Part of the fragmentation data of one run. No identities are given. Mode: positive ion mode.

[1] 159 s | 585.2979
    pico 106.045 intens. 51
    pico 195.109 intens. 57
    pico 253.098 intens. 49
    pico 289.143 intens. 53
    pico 357.709 intens. 68
    pico 359.169 intens. 53
    pico 368.877 intens. 64
    pico 378.075 intens. 106
    pico 429.851 intens. 78
    pico 466.180 intens. 62
    pico 466.494 intens. 75
    pico 470.262 intens. 73
    pico 490.082 intens. 49
    pico 503.316 intens. 66
    pico 523.274 intens. 1000
    pico 523.355 intens. 60
    pico 524.269 intens. 305
    pico 525.274 intens. 103
    pico 543.524 intens. 77
    pico 582.323 intens. 53
    pico 582.757 intens. 64
    pico 583.297 intens. 304

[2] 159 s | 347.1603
    pico 121.066 intens. 827
    pico 140.142 intens. 653
    pico 175.037 intens. 638
    pico 176.103 intens. 535
    pico 183.028 intens. 591
    pico 195.032 intens. 685
    pico 215.137 intens. 559
    pico 219.120 intens. 866
    pico 231.055 intens. 1000
    pico 245.076 intens. 583
    pico 275.085 intens. 819
    pico 290.184 intens. 645
    pico 299.841 intens. 913
    pico 303.098 intens. 638
    pico 312.114 intens. 693
    pico 312.908 intens. 638
    pico 317.022 intens. 638
    pico 322.120 intens. 591
    pico 327.086 intens. 598
    pico 328.385 intens. 598
    pico 331.156 intens. 661
    pico 345.154 intens. 779

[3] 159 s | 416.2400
    pico 117.055 intens. 277
    pico 127.086 intens. 224
    pico 132.074 intens. 294
    pico 133.092 intens. 305
    pico 157.107 intens. 219
    pico 177.111 intens. 1000
    pico 184.145 intens. 263
    pico 186.011 intens. 208
    pico 189.086 intens. 227
    pico 197.073 intens. 208
    pico 245.178 intens. 213
    pico 249.116 intens. 457
    pico 283.114 intens. 338
    pico 283.179 intens. 238
    pico 285.826 intens. 266
    pico 298.129 intens. 224
    pico 355.188 intens. 208
    pico 378.090 intens. 294
    pico 378.879 intens. 213
    pico 381.213 intens. 282
    pico 394.155 intens. 319
    pico 399.211 intens. 352

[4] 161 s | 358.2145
    pico 158.120 intens. 118
    pico 161.052 intens. 108
    pico 167.068 intens. 121
    pico 176.073 intens. 182
    pico 192.044 intens. 177
    pico 201.119 intens. 108
    pico 207.060 intens. 128
    pico 213.117 intens. 232
    pico 216.130 intens. 118
    pico 223.026 intens. 128
    pico 227.046 intens. 107
    pico 233.075 intens. 162
    pico 233.109 intens. 133
    pico 248.112 intens. 154
    pico 261.114 intens. 153
    pico 285.124 intens. 142
    pico 293.094 intens. 104
    pico 296.227 intens. 156
    pico 298.195 intens. 202
    pico 334.155 intens. 169
    pico 341.058 intens. 203
    pico 358.218 intens. 1000

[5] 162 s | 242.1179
    pico 133.084 intens. 448
    pico 137.011 intens. 375
    pico 140.071 intens. 505
    pico 144.072 intens. 375
    pico 166.086 intens. 1000
    pico 167.086 intens. 589
    pico 177.119 intens. 349
    pico 186.097 intens. 94
    pico 188.093 intens. 693
    pico 197.093 intens. 474
    pico 217.088 intens. 422
    pico 219.077 intens. 385
    pico 219.106 intens. 484
    pico 220.075 intens. 500
    pico 220.112 intens. 599

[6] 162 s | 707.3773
    pico 114.090 intens. 98
    pico 156.084 intens. 78
    pico 224.113 intens. 107
    pico 227.103 intens. 190
    pico 233.063 intens. 102
    pico 249.115 intens. 1000
    pico 265.112 intens. 72
    pico 337.110 intens. 74
    pico 343.122 intens. 84
    pico 358.047 intens. 113
    pico 366.187 intens. 75
    pico 455.749 intens. 77
    pico 484.134 intens. 81
    pico 561.178 intens. 84
    pico 605.314 intens. 109
    pico 607.191 intens. 94
    pico 640.813 intens. 76
    pico 703.378 intens. 163
    pico 704.387 intens. 360
    pico 704.687 intens. 87
    pico 705.380 intens. 355
    pico 705.512 intens. 77

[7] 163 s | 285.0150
    pico 108.044 intens. 164
    pico 123.114 intens. 60
    pico 130.018 intens. 58
    pico 133.085 intens. 64
    pico 134.971 intens. 52
    pico 143.093 intens. 64
    pico 145.055 intens. 73
    pico 151.103 intens. 62
    pico 156.011 intens. 1000
    pico 157.015 intens. 100
    pico 161.062 intens. 87
    pico 167.065 intens. 93
    pico 168.136 intens. 58
    pico 197.124 intens. 50
    pico 221.063 intens. 78
    pico 225.056 intens. 61
    pico 252.100 intens. 60
    pico 256.049 intens. 55
    pico 258.083 intens. 92
    pico 269.073 intens. 63
    pico 272.174 intens. 51
    pico 283.149 intens. 93

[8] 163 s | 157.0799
    pico 95.089 intens. 67
    pico 121.032 intens. 12
    pico 123.081 intens. 40
    pico 157.083 intens. 1000

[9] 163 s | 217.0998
    pico 111.045 intens. 401
    pico 130.068 intens. 492
    pico 155.067 intens. 1000
    pico 157.014 intens. 396
    pico 157.066 intens. 444
    pico 173.081 intens. 877
    pico 179.038 intens. 481
    pico 189.085 intens. 401
    pico 193.031 intens. 353
    pico 193.949 intens. 305
    pico 199.067 intens. 476
    pico 212.950 intens. 299

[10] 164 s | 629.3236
    pico 167.090 intens. 70
    pico 175.031 intens. 67
    pico 206.055 intens. 79
    pico 249.112 intens. 143
    pico 251.097 intens. 74
    pico 364.125 intens. 75
    pico 380.010 intens. 70
    pico 429.479 intens. 99
    pico 454.483 intens. 75
    pico 456.958 intens. 95
    pico 475.810 intens. 107
    pico 499.186 intens. 77
    pico 534.750 intens. 91
    pico 549.094 intens. 97
    pico 567.298 intens. 1000
    pico 568.304 intens. 479
    pico 569.297 intens. 83
    pico 569.337 intens. 82
    pico 592.189 intens. 68
    pico 613.255 intens. 74
    pico 626.571 intens. 116
    pico 627.328 intens. 334

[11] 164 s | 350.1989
    pico 123.117 intens. 658
    pico 127.043 intens. 119
    pico 133.086 intens. 130
    pico 143.089 intens. 104
    pico 145.050 intens. 348
    pico 159.063 intens. 309
    pico 162.083 intens. 109
    pico 202.105 intens. 1000
    pico 205.144 intens. 123
    pico 216.120 intens. 594
    pico 217.124 intens. 147
    pico 239.082 intens. 248
    pico 242.151 intens. 148
    pico 243.141 intens. 313
    pico 244.152 intens. 200
    pico 246.153 intens. 171
    pico 250.157 intens. 381
    pico 329.079 intens. 156
    pico 332.106 intens. 122
    pico 348.174 intens. 634
    pico 348.216 intens. 179
    pico 348.678 intens. 173

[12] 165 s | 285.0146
    pico 92.051 intens. 55
    pico 93.062 intens. 31
    pico 108.044 intens. 95
    pico 109.048 intens. 25
    pico 117.048 intens. 31
    pico 130.008 intens. 28
    pico 156.009 intens. 1000
    pico 157.014 intens. 35
    pico 182.114 intens. 32
    pico 189.081 intens. 49
    pico 191.979 intens. 25
    pico 202.052 intens. 47
    pico 202.102 intens. 28
    pico 231.078 intens. 37
    pico 233.070 intens. 30
    pico 233.900 intens. 41
    pico 247.905 intens. 56
    pico 251.908 intens. 38
    pico 266.075 intens. 37
    pico 274.120 intens. 47
    pico 278.134 intens. 54
    pico 283.175 intens. 31

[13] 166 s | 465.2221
    pico 110.069 intens. 617
    pico 123.046 intens. 539
    pico 133.081 intens. 604
    pico 229.156 intens. 669
    pico 267.156 intens. 604
    pico 308.149 intens. 552
    pico 308.846 intens. 721
    pico 308.889 intens. 546
    pico 324.137 intens. 526
    pico 341.184 intens. 598
    pico 348.054 intens. 994
    pico 362.378 intens. 981
    pico 364.131 intens. 702
    pico 374.165 intens. 598
    pico 374.815 intens. 598
    pico 374.934 intens. 552
    pico 375.225 intens. 727
    pico 425.015 intens. 526
    pico 428.845 intens. 533
    pico 431.239 intens. 637
    pico 455.136 intens. 741
    pico 460.425 intens. 1000

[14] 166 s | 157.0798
    pico 95.082 intens. 71
    pico 96.097 intens. 71
    pico 110.074 intens. 108
    pico 116.001 intens. 70
    pico 157.083 intens. 1000

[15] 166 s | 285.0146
    pico 94.062 intens. 163
    pico 107.074 intens. 180
    pico 125.097 intens. 212
    pico 129.054 intens. 225
    pico 130.015 intens. 350
    pico 156.012 intens. 1000
    pico 157.008 intens. 157
    pico 165.121 intens. 220
    pico 168.135 intens. 174
    pico 195.060 intens. 216
    pico 202.109 intens. 333
    pico 216.064 intens. 140
    pico 220.080 intens. 206
    pico 233.213 intens. 112
    pico 239.083 intens. 117
    pico 242.086 intens. 176
    pico 263.104 intens. 144
    pico 266.153 intens. 182
    pico 267.166 intens. 123
    pico 268.157 intens. 131
    pico 274.137 intens. 119
    pico 283.178 intens. 121

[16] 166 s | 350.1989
    pico 102.054 intens. 309
    pico 102.094 intens. 576
    pico 144.080 intens. 282
    pico 152.107 intens. 604
    pico 158.115 intens. 465
    pico 176.089 intens. 302
    pico 196.087 intens. 366
    pico 202.103 intens. 593
    pico 203.106 intens. 600
    pico 208.156 intens. 278
    pico 213.003 intens. 282
    pico 216.125 intens. 261
    pico 243.142 intens. 597
    pico 246.184 intens. 261
    pico 248.154 intens. 329
    pico 258.852 intens. 393
    pico 266.193 intens. 315
    pico 287.163 intens. 251
    pico 293.106 intens. 387
    pico 309.221 intens. 1000
    pico 327.164 intens. 282
    pico 332.888 intens. 593

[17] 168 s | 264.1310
    pico 123.117 intens. 435
    pico 133.085 intens. 825
    pico 165.059 intens. 296
    pico 166.084 intens. 556
    pico 167.077 intens. 404
    pico 167.146 intens. 336
    pico 170.111 intens. 278
    pico 175.049 intens. 292
    pico 188.091 intens. 520
    pico 192.071 intens. 386
    pico 193.137 intens. 570
    pico 197.053 intens. 381
    pico 198.103 intens. 444
    pico 202.118 intens. 592
    pico 205.119 intens. 242
    pico 209.076 intens. 305
    pico 212.074 intens. 283
    pico 219.084 intens. 1000
    pico 232.935 intens. 457
    pico 245.133 intens. 260
    pico 246.134 intens. 310
    pico 256.109 intens. 484

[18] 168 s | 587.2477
    pico 132.099 intens. 62
    pico 171.028 intens. 53
    pico 189.042 intens. 54
    pico 233.068 intens. 154
    pico 251.086 intens. 80
    pico 277.082 intens. 83
    pico 321.116 intens. 52
    pico 332.072 intens. 55
    pico 352.144 intens. 49
    pico 365.183 intens. 57
    pico 399.141 intens. 68
    pico 409.162 intens. 61
    pico 434.906 intens. 60
    pico 459.248 intens. 57
    pico 497.242 intens. 57
    pico 541.253 intens. 1000
    pico 541.327 intens. 56
    pico 542.255 intens. 126
    pico 543.253 intens. 49
    pico 571.134 intens. 50
    pico 585.304 intens. 94
    pico 587.255 intens. 87

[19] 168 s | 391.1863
    pico 114.054 intens. 185
    pico 155.114 intens. 182
    pico 167.034 intens. 219
    pico 178.100 intens. 139
    pico 200.136 intens. 204
    pico 207.143 intens. 187
    pico 231.046 intens. 150
    pico 239.147 intens. 159
    pico 256.878 intens. 176
    pico 262.117 intens. 214
    pico 271.128 intens. 1000
    pico 272.123 intens. 180
    pico 272.824 intens. 180
    pico 304.073 intens. 191
    pico 314.852 intens. 144
    pico 329.218 intens. 140
    pico 332.174 intens. 204
    pico 356.894 intens. 189
    pico 364.396 intens. 144
    pico 370.028 intens. 249
    pico 370.867 intens. 170
    pico 389.219 intens. 146

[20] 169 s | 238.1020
    pico 120.080 intens. 720
    pico 123.076 intens. 149
    pico 130.064 intens. 90
    pico 154.057 intens. 61
    pico 166.085 intens. 763
    pico 177.134 intens. 110
    pico 185.065 intens. 73
    pico 187.028 intens. 82
    pico 192.100 intens. 1000
    pico 193.106 intens. 158
    pico 195.119 intens. 102
    pico 197.100 intens. 48
    pico 207.046 intens. 31
    pico 209.065 intens. 88
    pico 219.057 intens. 95
    pico 219.107 intens. 74
    pico 220.053 intens. 133
    pico 220.092 intens. 244
    pico 221.102 intens. 57

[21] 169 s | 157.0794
    pico 95.082 intens. 23
    pico 114.962 intens. 26
    pico 116.886 intens. 16
    pico 123.079 intens. 24
    pico 143.991 intens. 39
    pico 157.082 intens. 1000

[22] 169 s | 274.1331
    pico 84.079 intens. 497
    pico 109.065 intens. 700
    pico 123.118 intens. 580
    pico 127.105 intens. 643
    pico 128.102 intens. 376
    pico 154.905 intens. 510
    pico 164.983 intens. 325
    pico 181.045 intens. 255
    pico 184.026 intens. 561
    pico 217.010 intens. 478
    pico 221.083 intens. 319
    pico 228.147 intens. 1000
    pico 233.047 intens. 548
    pico 234.987 intens. 471
    pico 235.049 intens. 529
    pico 247.089 intens. 612
    pico 254.963 intens. 414
    pico 256.147 intens. 561
    pico 257.138 intens. 382
    pico 259.081 intens. 631
    pico 272.091 intens. 338

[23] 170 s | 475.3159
    pico 103.073 intens. 604
    pico 121.086 intens. 537
    pico 135.117 intens. 955
    pico 141.063 intens. 545
    pico 197.108 intens. 843
    pico 197.130 intens. 612
    pico 201.018 intens. 604
    pico 241.033 intens. 634
    pico 264.120 intens. 545
    pico 281.169 intens. 836
    pico 362.249 intens. 590
    pico 381.148 intens. 649
    pico 383.047 intens. 575
    pico 409.127 intens. 582
    pico 416.684 intens. 806
    pico 419.061 intens. 806
    pico 428.306 intens. 537
    pico 452.156 intens. 754
    pico 452.242 intens. 1000
    pico 459.284 intens. 814
    pico 460.260 intens. 694
    pico 465.960 intens. 761

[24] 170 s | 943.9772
    pico 213.130 intens. 436
    pico 235.077 intens. 643
    pico 273.174 intens. 450
    pico 308.100 intens. 1000
    pico 334.076 intens. 443
    pico 388.170 intens. 614
    pico 418.108 intens. 550
    pico 425.961 intens. 464
    pico 462.799 intens. 450
    pico 503.105 intens. 443
    pico 601.663 intens. 636
    pico 633.707 intens. 628
    pico 635.693 intens. 707
    pico 668.290 intens. 507
    pico 675.191 intens. 493
    pico 675.903 intens. 464
    pico 683.704 intens. 564
    pico 695.948 intens. 807
    pico 822.871 intens. 486
    pico 838.790 intens. 493
    pico 847.235 intens. 486
    pico 941.535 intens. 436

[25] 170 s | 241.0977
    pico 97.045 intens. 403
    pico 144.038 intens. 173
    pico 155.993 intens. 669
    pico 174.072 intens. 971
    pico 175.131 intens. 230
    pico 194.120 intens. 583
    pico 195.068 intens. 813
    pico 195.124 intens. 453
    pico 196.121 intens. 813
    pico 207.102 intens. 791
    pico 211.036 intens. 381
    pico 218.099 intens. 1000
    pico 223.165 intens. 720
    pico 224.124 intens. 424
    pico 231.030 intens. 496
    pico 231.069 intens. 705
    pico 234.097 intens. 460

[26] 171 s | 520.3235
    pico 157.047 intens. 223
    pico 207.059 intens. 271
    pico 221.137 intens. 280
    pico 238.040 intens. 327
    pico 268.040 intens. 253
    pico 279.136 intens. 214
    pico 292.087 intens. 318
    pico 305.052 intens. 247
    pico 319.931 intens. 256
    pico 320.052 intens. 247
    pico 362.086 intens. 414
    pico 365.968 intens. 277
    pico 379.133 intens. 253
    pico 433.768 intens. 312
    pico 446.135 intens. 301
    pico 452.002 intens. 289
    pico 461.030 intens. 253
    pico 471.270 intens. 229
    pico 503.300 intens. 539
    pico 507.497 intens. 1000
    pico 508.000 intens. 458
    pico 518.238 intens. 426

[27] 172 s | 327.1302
    pico 95.062 intens. 42
    pico 95.087 intens. 38
    pico 114.070 intens. 40
    pico 143.094 intens. 49
    pico 156.099 intens. 55
    pico 177.117 intens. 38
    pico 193.088 intens. 43
    pico 202.109 intens. 38
    pico 207.053 intens. 176
    pico 208.062 intens. 42
    pico 233.072 intens. 155
    pico 251.079 intens. 124
    pico 254.134 intens. 47
    pico 256.169 intens. 52
    pico 277.095 intens. 152
    pico 303.113 intens. 58
    pico 304.133 intens. 1000
    pico 304.234 intens. 53
    pico 305.131 intens. 60
    pico 306.929 intens. 42
    pico 321.184 intens. 40
    pico 327.131 intens. 172

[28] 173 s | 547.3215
    pico 89.059 intens. 442
    pico 131.072 intens. 99
    pico 133.085 intens. 1000
    pico 134.088 intens. 83
    pico 175.097 intens. 63
    pico 177.111 intens. 659
    pico 178.115 intens. 62
    pico 195.120 intens. 60
    pico 221.136 intens. 322
    pico 222.142 intens. 56
    pico 224.154 intens. 31
    pico 239.147 intens. 86
    pico 265.161 intens. 170
    pico 283.174 intens. 161
    pico 309.186 intens. 78
    pico 327.202 intens. 164
    pico 353.214 intens. 46
    pico 371.230 intens. 66
    pico 397.238 intens. 40
    pico 415.258 intens. 33
    pico 459.279 intens. 96
    pico 503.306 intens. 69

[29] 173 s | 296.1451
    pico 82.083 intens. 555
    pico 99.043 intens. 578
    pico 102.090 intens. 590
    pico 123.119 intens. 1000
    pico 137.079 intens. 555
    pico 159.059 intens. 422
    pico 182.047 intens. 416
    pico 195.059 intens. 503
    pico 202.103 intens. 561
    pico 203.103 intens. 428
    pico 216.121 intens. 913
    pico 216.146 intens. 451
    pico 224.153 intens. 607
    pico 225.125 intens. 509
    pico 232.925 intens. 497
    pico 245.146 intens. 468
    pico 263.096 intens. 526
    pico 272.120 intens. 497
    pico 278.169 intens. 428
    pico 281.089 intens. 497
    pico 284.188 intens. 416
    pico 294.140 intens. 746

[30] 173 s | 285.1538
    pico 89.061 intens. 761
    pico 95.051 intens. 811
    pico 109.101 intens. 673
    pico 123.040 intens. 535
    pico 123.114 intens. 541
    pico 131.074 intens. 522
    pico 133.085 intens. 1000
    pico 133.114 intens. 705
    pico 142.088 intens. 547
    pico 165.091 intens. 855
    pico 181.050 intens. 648
    pico 188.108 intens. 522
    pico 197.078 intens. 484
    pico 202.106 intens. 830
    pico 213.132 intens. 516
    pico 215.887 intens. 535
    pico 222.106 intens. 617
    pico 225.107 intens. 874
    pico 249.116 intens. 887
    pico 263.111 intens. 617
    pico 283.172 intens. 912
    pico 285.155 intens. 868

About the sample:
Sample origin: Homo sapiens
MS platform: maXis
Clinical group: healthy
Extract: ethanol-water 1:1
Material: facial skin swab
Method: C18 reverse phase, ESI positive, maXis
Title: Shiseido skin samples
Tags: skin, beauty products
Repository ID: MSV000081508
